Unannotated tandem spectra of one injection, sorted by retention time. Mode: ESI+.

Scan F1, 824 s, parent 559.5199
559.518 100
226.956 3
427.002 3
476.267 3
87.047 2
556.459 2
169.036 2
162.999 2
158.968 2
184.893 2
520.958 2
557.304 2
538.982 2
545.131 2
557.145 2
88.049 2
352.901 2
162.056 2
557.884 2
217.101 2
421.190 2
254.281 1
514.402 1
180.113 1
211.072 1
420.891 1
427.756 1
526.385 1
326.002 1
551.811 1
557.516 1

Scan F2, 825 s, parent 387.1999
387.200 100
385.255 30
80.947 15
368.027 10
318.999 10
341.205 7
248.995 6
259.090 5
257.142 5
304.981 5
157.029 5
254.999 5
295.183 5
385.208 4
90.975 4
385.179 4
217.929 4
260.953 4
321.106 4
153.163 4
199.896 4
327.151 4
384.992 4
82.940 3

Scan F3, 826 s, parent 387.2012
387.199 100
385.255 40
385.293 12
271.981 6
376.425 6
82.943 5
90.974 5
295.042 5
342.169 5
385.195 5
171.018 5
216.921 5
372.234 5
184.971 5
317.208 5
349.262 5
80.951 4
260.953 4
337.228 4
216.061 4
218.999 4
280.874 4
304.977 4
305.113 4
385.087 4
216.897 3
86.095 3
320.932 2
341.191 2
343.976 2

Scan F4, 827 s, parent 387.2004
387.201 100
385.256 41
385.287 20
341.197 20
216.929 10
80.951 9
339.262 7
218.922 6
329.180 6
361.984 6
306.896 5
385.037 5
385.139 5
345.237 4
321.146 4
150.970 3
158.972 3
222.975 3
148.985 3
322.978 3
349.099 3
262.078 3
299.151 3
135.007 3
341.061 3
349.273 3
134.993 3
357.091 2
284.689 2
367.197 2

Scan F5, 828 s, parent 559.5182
559.521 100
87.045 4
177.131 3
203.130 3
217.086 2
515.355 2
425.930 2
513.180 2
557.975 2
320.981 2
331.063 2
270.984 2
421.917 2
242.300 2
282.290 2
354.897 2
386.236 2
422.857 2
458.964 2
557.665 2
557.811 2
279.222 2
202.985 1
218.932 1
276.190 1
286.807 1
473.278 1
497.976 1
149.967 1
424.914 1
442.820 1
457.283 1
513.385 1
314.742 1
474.112 1
520.498 1

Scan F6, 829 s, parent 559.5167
559.517 100
556.394 4
135.006 4
515.323 3
557.374 3
457.288 3
556.372 3
240.924 3
531.070 2
150.872 2
469.312 2
303.224 2
514.869 2
557.915 2
87.048 2
270.989 2
300.046 2
173.096 2
516.415 2
340.078 2
184.893 2
557.036 2
204.130 1
161.019 1
165.920 1
268.796 1
336.886 1
371.232 1
394.962 1
273.846 1
342.767 1
422.937 1
428.959 1
101.070 1
518.962 1
554.221 1

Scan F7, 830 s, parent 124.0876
124.087 100
123.965 12
123.054 10
123.092 6
124.037 2

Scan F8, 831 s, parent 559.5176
559.516 100
515.316 5
226.957 4
556.387 3
557.384 3
557.915 3
416.237 2
556.603 2
135.000 2
210.940 2
456.976 2
485.375 2
536.368 2
494.367 2
348.917 2
364.014 2
557.444 2
158.967 2
423.951 2
482.160 2
111.118 2
140.044 2
473.059 1
495.182 1
510.475 1
518.984 1
556.496 1
314.863 1
394.216 1
420.897 1
90.976 1
390.977 1
326.930 1
534.965 1
394.088 1
556.445 1

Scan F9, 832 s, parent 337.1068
337.109 100
135.005 14
184.896 12
90.981 11
335.202 9
270.985 8
137.058 7
203.064 5
205.199 5
254.984 5
80.949 4
296.337 4
335.135 3

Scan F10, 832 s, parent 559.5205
559.519 100
515.315 6
90.975 5
226.947 4
557.383 4
457.274 3
203.133 3
221.871 3
291.044 2
557.509 2
250.755 2
80.949 2
448.978 2
516.372 2
551.930 2
83.063 2
344.860 2
556.971 2
377.086 2
557.310 2
282.308 1
556.557 1
222.936 1
256.031 1
259.707 1
261.169 1
405.793 1
499.323 1
556.376 1
87.044 1
254.983 1
372.241 1
388.899 1
393.005 1
455.939 1
460.402 1

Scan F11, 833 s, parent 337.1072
337.108 100
329.959 12
80.947 9
335.236 8
335.211 8
250.105 7
179.088 6
270.984 6
135.004 6
304.290 4
319.243 4

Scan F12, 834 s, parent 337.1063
337.105 100
270.985 23
335.222 18
335.185 10
135.003 9
176.044 9
329.965 9
158.965 8
227.984 7
307.277 7
272.126 6
164.010 4

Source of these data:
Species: Mus musculus
Instrument: Bruker impact HD (Q-TOF)
Preparation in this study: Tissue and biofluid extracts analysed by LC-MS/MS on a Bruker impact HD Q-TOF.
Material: fetal brain
Time: embryonic day 17.5
Treatment: poly(I:C) (maternal immune stimulation)
Data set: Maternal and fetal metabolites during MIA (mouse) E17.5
